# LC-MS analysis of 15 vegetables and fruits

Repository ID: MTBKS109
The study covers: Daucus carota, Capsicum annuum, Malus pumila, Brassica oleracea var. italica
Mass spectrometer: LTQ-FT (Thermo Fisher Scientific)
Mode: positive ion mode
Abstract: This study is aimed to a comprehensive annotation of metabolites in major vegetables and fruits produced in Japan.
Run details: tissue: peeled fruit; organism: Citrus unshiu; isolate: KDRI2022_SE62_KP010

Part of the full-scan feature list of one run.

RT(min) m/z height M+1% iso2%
5.98 235.060 4.7e3 - -
6.09 249.206 3.2e4 13 -
6.09 613.691 1.1e4 - -
6.20 967.420 9.4e3 - -
6.33 748.643 1.5e4 - -
6.33 959.684 7.8e3 - -
6.39 614.739 2.0e4 - -
6.45 204.086 4.1e3 - -
6.52 670.714 7.6e3 - -
6.58 391.283 2.5e4 - -
6.58 198.185 1.7e4 - -
6.58 751.776 6.9e3 - -
6.96 751.767 7.9e3 - -
6.96 839.173 6.8e3 - -
6.96 1121.998 6.2e3 - -
6.96 1124.113 6.1e3 - -
7.03 967.414 1.1e4 - -
7.15 613.691 1.0e4 - -
7.21 750.204 1.6e4 - -
7.21 392.287 8.1e3 - -
7.27 674.483 1.1e4 - -
7.40 250.209 5.0e3 - -
7.48 324.206 3.9e4 25 -
7.48 279.159 6.7e3 - -
7.55 843.097 1.5e4 - -
7.55 670.716 7.6e3 - -
7.60 266.232 8.4e3 - -
7.67 204.086 6.0e3 - -
7.74 671.963 1.5e4 - -
7.74 207.159 9.8e3 - -
7.74 176.013 6.4e3 - -
7.81 751.770 7.5e3 - -
7.87 562.953 5.8e3 - -
7.93 287.221 8.9e3 - -
7.93 846.071 8.3e3 - -
7.98 1121.986 5.0e3 - -
8.16 279.158 4.8e3 - -
8.25 613.690 9.9e3 - -
8.31 195.087 1.8e4 - -
8.31 670.708 5.1e3 - -
8.31 749.417 4.5e3 - -
8.31 303.004 2.9e3 - -
8.37 671.959 1.4e4 - -
8.43 959.673 8.5e3 - -
8.50 959.684 7.5e3 - -
8.57 271.081 4.9e3 - -
8.57 332.280 3.0e3 - -
8.82 176.972 3.0e3 - -
8.88 436.341 1.9e4 36 -
8.88 232.980 3.4e3 - -
9.00 294.263 1.1e4 - -
9.07 274.006 8.1e3 - -
9.14 229.143 3.2e3 - -
9.20 235.169 3.4e3 - -
9.85 327.984 9.5e4 - -
9.85 146.030 9.5e4 - -
9.85 185.023 7.2e4 - -
9.90 174.025 7.5e4 - -
9.96 371.956 8.7e4 - -
9.96 167.013 7.6e4 - -
10.02 234.961 1.1e5 - -
10.31 324.206 3.2e4 - -
10.36 337.172 2.1e4 - -
10.48 751.769 3.9e4 - -
10.56 433.261 1.0e5 - -
10.56 133.097 7.3e4 - -
10.84 306.986 1.0e5 - -
10.84 209.009 6.9e4 - -
11.19 1136.421 1.1e5 - -
11.19 528.756 8.1e4 - -
11.19 274.873 6.8e4 - -
11.26 358.834 8.6e4 - -
11.53 751.769 9.7e4 - -
11.77 489.079 5.3e4 - -
12.00 561.197 9.6e4 - -
12.03 959.686 1.1e5 - -
12.07 295.113 7.6e4 - -
12.12 847.063 7.0e4 - -
12.21 284.134 8.4e4 - -
12.36 309.129 9.3e4 - -
12.36 462.180 7.8e4 - -
12.49 300.128 4.2e4 - -
12.54 735.191 9.4e4 - -
12.54 284.080 8.4e4 - -
12.59 198.097 9.4e4 - -
12.63 626.194 1.1e5 - -
12.68 811.269 9.3e4 - -
12.68 145.049 9.2e4 - -
12.73 494.155 1.1e5 - -
12.85 228.107 1.1e5 - -
12.91 266.087 6.4e4 - -
13.00 432.170 1.1e5 - -
13.05 847.298 1.0e5 - -
13.17 296.134 7.5e4 - -
13.26 458.089 3.7e4 - -
13.31 116.070 7.3e4 - -
13.36 764.283 8.2e4 - -
13.40 458.252 5.7e4 - -
13.46 846.310 1.1e5 - -
13.52 570.168 1.1e5 - -
13.52 228.049 1.0e5 - -
13.52 768.232 9.6e4 - -
13.52 324.207 5.0e4 - -
13.60 432.171 1.1e5 - -
13.64 163.060 9.5e4 - -
13.64 288.144 7.4e4 - -
13.69 193.070 1.0e5 - -
13.69 218.138 7.7e4 - -
13.73 1065.316 1.0e5 - -
13.79 130.086 1.1e5 - -
13.79 725.195 9.6e4 - -
13.79 562.073 7.9e4 - -
14.38 216.123 1.0e5 - -
14.51 252.123 6.0e4 - -
14.56 475.174 5.6e4 - -
14.56 288.144 5.2e4 - -
14.61 738.155 8.6e4 - -
14.61 446.188 7.0e4 - -
14.61 458.186 6.6e4 - -
14.66 388.180 4.1e4 - -
14.72 370.083 5.4e4 - -
14.72 707.222 4.3e4 - -
14.75 245.077 7.9e4 - -
14.75 1124.115 5.6e4 - -
14.81 883.260 6.1e4 79 -
14.81 195.086 2.4e4 - -
14.86 432.170 5.8e4 - -
14.86 685.238 4.7e4 - -
14.92 1044.377 6.3e4 - -
14.99 365.104 5.0e4 - -
15.04 145.049 7.8e4 - -
15.09 522.203 9.8e4 - -
15.09 637.152 8.1e4 - -
15.09 573.106 7.0e4 - -
15.09 543.129 5.2e4 - -
15.14 847.060 4.6e4 - -
15.21 619.041 7.1e4 - -
15.21 289.091 2.8e4 - -
15.27 342.084 7.3e4 - -
15.27 342.138 5.8e4 - -
15.34 500.046 4.4e4 - -
15.42 393.042 7.4e4 - -
15.42 308.021 3.5e4 - -
15.65 194.037 8.1e4 - -
15.65 962.245 8.0e4 - -
15.65 238.092 6.3e4 - -
15.71 385.060 1.1e5 - -
15.71 959.677 6.5e4 - -
15.71 427.016 4.0e4 - -
15.77 337.077 5.4e4 - -
15.85 599.059 6.1e4 - -
15.85 839.160 6.0e4 - -
15.85 562.954 4.8e4 - -
15.93 175.023 3.4e4 - -
16.01 632.000 3.2e4 - -
16.10 440.982 2.9e4 - -
16.15 846.077 5.0e4 - -
16.22 231.992 3.3e4 - -
16.29 749.424 2.5e4 - -
16.29 195.087 2.1e4 - -
16.36 674.483 5.5e4 - -
16.44 751.772 3.7e4 - -
16.52 306.134 1.6e4 - -
16.60 343.123 2.2e4 - -
16.68 750.205 8.7e4 - -
16.75 589.068 1.1e5 - -
16.75 310.113 6.9e4 - -
16.75 647.074 3.8e4 - -
16.75 367.187 2.3e4 - -
16.89 751.132 6.8e4 - -
16.89 460.202 4.1e4 - -
16.97 588.060 6.0e4 - -
16.97 427.016 2.1e4 - -
16.97 284.099 1.8e4 - -
17.06 382.081 3.4e4 - -
17.06 846.071 3.3e4 - -
17.13 361.153 7.0e4 - -
17.34 723.191 3.2e4 - -
17.34 752.140 2.8e4 - -
17.50 245.076 3.5e4 - -
17.58 562.952 3.1e4 - -
17.58 751.773 2.8e4 - -
17.74 702.264 7.5e4 - -
17.81 308.090 6.9e4 - -
17.81 552.172 2.8e4 - -
17.81 388.181 2.6e4 - -
17.88 573.102 2.4e4 - -
18.12 613.690 4.6e4 - -
18.12 181.070 1.2e4 - -
18.20 198.097 1.7e4 - -
18.27 967.407 4.0e4 - -
18.31 195.088 2.5e4 - -
18.31 385.058 2.2e4 - -
18.31 439.982 1.7e4 - -
18.37 353.170 7.9e4 - -
18.37 619.043 4.7e4 - -
18.45 322.076 7.1e4 - -
18.54 365.105 3.6e4 - -
18.54 177.039 1.2e4 - -
18.54 752.126 9.5e3 - -
18.62 703.271 2.4e4 - -
18.70 216.123 9.6e4 - -
18.70 249.205 2.3e4 - -
18.70 367.187 2.1e4 - -
18.70 234.097 1.8e4 - -
18.77 615.792 3.9e4 - -
18.84 427.020 2.0e4 - -
18.91 268.104 4.0e4 - -
18.98 343.123 1.8e4 - -
19.12 847.068 2.1e4 - -
19.29 931.183 3.4e4 - -
19.36 959.671 3.4e4 - -
19.36 562.953 2.8e4 - -
19.49 198.185 1.6e4 - -
19.56 748.642 5.6e4 - -
19.63 288.143 1.8e4 - -
19.71 959.683 3.1e4 - -
19.71 234.096 2.3e4 - -
19.71 738.152 2.1e4 - -
19.78 964.825 4.4e4 - -
19.78 198.097 2.2e4 - -
19.84 183.084 1.4e4 - -
19.90 526.202 3.7e4 - -
19.90 307.102 2.7e4 - -
19.90 662.205 2.5e4 - -
19.90 230.103 2.1e4 - -
19.96 662.213 3.1e4 - -
19.96 866.325 2.1e4 - -
19.96 226.129 1.8e4 - -
20.02 686.248 1.0e5 - -
20.02 522.200 3.6e4 - -
20.02 326.116 2.6e4 - -
20.09 289.091 2.6e4 - -
20.16 193.070 3.1e4 - -
20.16 254.102 1.9e4 - -
20.24 588.056 2.8e4 - -
20.24 237.097 1.7e4 - -
20.24 195.088 1.6e4 - -
20.55 751.766 1.0e5 - -
20.55 846.077 8.7e4 - -
20.61 613.693 8.9e4 - -
20.68 175.023 7.1e4 - -
20.75 238.091 7.4e4 - -
20.75 749.418 4.8e4 - -
20.82 230.990 1.1e5 - -
20.82 631.004 9.1e4 - -
20.90 254.102 2.0e4 - -
21.12 324.130 3.2e4 - -
21.12 751.139 2.7e4 - -
21.20 589.069 3.2e4 - -
21.20 839.168 3.1e4 - -
21.28 448.181 5.7e4 - -
21.28 1105.648 3.2e4 - -
21.28 230.102 1.7e4 - -
21.28 289.091 1.5e4 - -
21.36 478.190 7.9e4 - -
21.36 1120.617 3.1e4 - -
21.36 183.084 2.6e4 - -
21.44 555.095 8.1e4 - -
21.44 648.233 4.8e4 - -
21.44 301.055 4.8e4 - -
21.53 206.102 2.9e4 - -
21.61 307.083 9.4e4 - -
21.61 613.157 5.7e4 - -
21.61 588.058 4.0e4 - -
21.69 522.219 1.8e4 - -
21.75 474.217 8.0e4 - -
21.75 751.774 2.4e4 - -
21.81 381.079 5.8e4 - -
21.81 967.412 3.8e4 - -
21.89 390.175 7.4e4 - -
21.89 417.196 5.8e4 - -
21.96 226.128 7.3e4 - -
21.96 340.196 3.8e4 - -
22.05 337.076 1.0e5 - -
22.05 843.097 5.8e4 - -
22.05 562.073 2.3e4 - -
22.20 539.125 2.3e4 - -
22.40 562.952 2.1e4 - -
22.46 365.105 2.3e4 - -
22.54 449.222 3.3e4 - -
22.54 1120.607 2.4e4 - -
22.54 181.071 1.3e4 - -
22.67 295.103 1.3e4 - -
22.67 289.091 1.1e4 - -
22.75 234.097 2.6e4 - -
22.75 198.185 1.4e4 - -
22.83 308.091 2.0e4 - -
22.90 219.133 1.8e4 - -
23.04 562.073 2.2e4 - -
23.11 539.120 3.5e4 - -
23.11 698.213 2.7e4 - -
23.17 555.095 7.5e4 - -
23.17 319.066 3.3e4 - -
23.17 301.055 2.7e4 - -
23.17 355.087 2.6e4 - -
23.17 391.283 1.9e4 - -
23.17 424.101 1.8e4 - -
23.22 193.034 4.6e4 - -
23.22 223.081 1.2e4 - -
23.30 354.173 4.5e4 - -
23.38 437.972 3.5e4 - -
23.38 409.019 3.0e4 - -
23.38 589.064 2.5e4 - -
23.38 248.112 1.7e4 - -
23.46 230.990 1.8e4 - -
23.46 426.009 1.6e4 - -
23.46 181.070 1.2e4 - -
23.53 229.154 2.9e4 - -
23.53 876.279 2.8e4 - -
23.53 195.088 1.7e4 - -
23.64 959.687 3.5e4 - -
23.64 434.200 3.2e4 - -
23.69 719.222 7.2e4 - -
23.69 358.170 2.5e4 - -
23.76 737.231 5.8e4 - -
23.76 289.055 3.2e4 - -
23.82 286.103 5.2e4 - -
23.82 497.197 2.8e4 - -
23.86 761.230 6.9e4 - -
23.86 587.180 3.8e4 - -
23.86 247.129 2.9e4 - -
23.89 777.205 1.1e5 - -
23.89 962.246 4.7e4 - -
23.92 839.166 2.7e4 - -
23.96 846.082 2.8e4 - -
24.01 132.102 3.1e4 - -
24.07 751.774 3.6e4 - -
24.07 173.128 2.3e4 - -
24.14 382.207 7.4e4 - -
24.14 472.238 6.7e4 - -
24.14 312.164 2.9e4 - -
24.14 298.186 2.3e4 - -
24.28 253.128 4.7e4 - -
24.28 284.099 4.3e4 - -
24.28 260.160 4.1e4 - -
24.28 241.154 3.3e4 - -
24.28 291.083 2.0e4 - -
24.34 270.154 9.8e4 - -
24.34 505.248 3.7e4 - -
24.34 295.102 2.3e4 - -
24.45 612.645 1.0e5 - -
24.45 748.643 7.7e4 - -
24.45 562.954 4.3e4 - -
24.52 750.205 1.0e5 - -
24.52 610.565 7.1e4 - -
24.52 964.824 7.1e4 - -
24.52 615.794 6.3e4 - -
24.52 960.316 6.2e4 - -
24.52 247.128 5.7e4 - -
24.52 959.683 5.0e4 - -
24.52 839.165 4.1e4 - -
24.52 294.155 1.6e4 - -
24.58 492.207 6.7e4 - -
24.58 369.129 6.4e4 - -
24.58 847.065 3.7e4 - -
24.64 613.691 5.0e4 - -
24.74 519.218 7.7e4 - -
24.74 358.170 3.2e4 - -
24.91 472.238 8.5e4 - -
24.96 912.354 6.3e4 - -
24.96 132.102 4.1e4 - -
24.96 312.165 2.7e4 - -
25.01 962.244 5.2e4 - -
25.01 173.128 4.6e4 - -
25.01 382.206 3.9e4 - -
25.01 839.156 3.7e4 - -
25.01 145.049 2.5e4 - -
25.05 442.227 4.0e4 - -
25.05 750.986 2.3e4 - -
25.09 398.201 6.6e4 - -
25.09 152.107 5.0e4 - -
25.09 751.766 2.7e4 - -
25.09 294.155 1.9e4 - -
25.28 402.211 4.6e4 - -
25.28 385.226 3.6e4 - -
25.33 434.201 4.8e4 - -
25.33 513.264 4.1e4 - -
25.33 415.181 4.0e4 - -
25.33 248.113 1.6e4 - -
25.38 291.084 1.1e5 - -
25.38 503.233 1.0e5 - -
25.38 519.228 9.4e4 - -
25.38 268.139 8.5e4 - -
25.38 673.220 7.8e4 - -
25.38 275.110 6.3e4 - -
25.38 455.259 5.5e4 - -
25.38 296.170 5.3e4 - -
25.38 441.243 4.4e4 - -
25.42 284.134 8.6e4 - -
25.48 360.149 4.8e4 - -
25.54 261.144 5.5e4 - -
25.54 203.139 3.2e4 - -
25.60 967.424 4.2e4 - -
25.67 322.128 9.0e4 - -
25.67 614.274 6.5e4 - -
25.67 671.963 6.5e4 - -
25.67 593.262 4.7e4 - -
25.67 1120.596 3.6e4 - -
25.67 562.071 2.3e4 - -
